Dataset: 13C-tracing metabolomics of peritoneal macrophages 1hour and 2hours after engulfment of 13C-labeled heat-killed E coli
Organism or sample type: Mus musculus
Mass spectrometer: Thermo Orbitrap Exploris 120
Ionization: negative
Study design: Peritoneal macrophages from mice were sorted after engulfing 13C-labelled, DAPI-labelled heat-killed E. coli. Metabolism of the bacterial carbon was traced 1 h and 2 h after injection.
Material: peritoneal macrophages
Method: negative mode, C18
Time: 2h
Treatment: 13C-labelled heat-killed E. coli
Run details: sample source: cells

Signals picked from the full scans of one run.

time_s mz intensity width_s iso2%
201 651.515 8.6e4 2 -
201 306.196 8.4e4 2 -
201 516.391 8.3e4 2 -
201 396.296 7.7e4 2 -
201 509.385 3.4e5 4 -
201 509.386 3.5e5 3 -
201 160.911 1.6e5 8 -
201 407.266 1.6e5 14 -
201 493.188 1.2e5 15 -
201 407.060 9.3e4 4 -
201 818.592 8.1e4 4 -
201 926.523 7.6e4 2 -
201 728.559 7.6e4 4 -
201 65.482 6.9e4 2 -
202 91.317 2.4e5 2 -
202 847.564 1.4e5 16 -
202 377.086 1.4e5 11 -
202 518.281 1.1e5 8 -
202 91.816 9.5e4 5 -
202 125.900 9.3e4 5 -
202 351.087 7.7e4 3 -
202 160.868 7.3e4 2 -
202 369.268 4.0e5 1 -
202 367.246 2.6e5 6 -
202 757.572 1.8e5 15 -
202 670.300 1.7e5 5 -
202 797.556 1.6e5 4 -
202 591.334 1.6e5 3 -
202 831.569 1.2e5 8 -
202 792.576 1.1e5 2 -
202 819.496 1.1e5 4 -
202 583.399 8.4e4 2 -
202 464.315 7.1e4 2 -
202 535.413 2.6e5 13 -
202 804.550 1.6e5 9 -
202 538.396 1.2e5 13 -
202 281.249 1.0e5 2 -
202 521.219 9.1e4 3 -
202 806.584 8.2e4 2 -
202 147.019 8.1e4 8 -
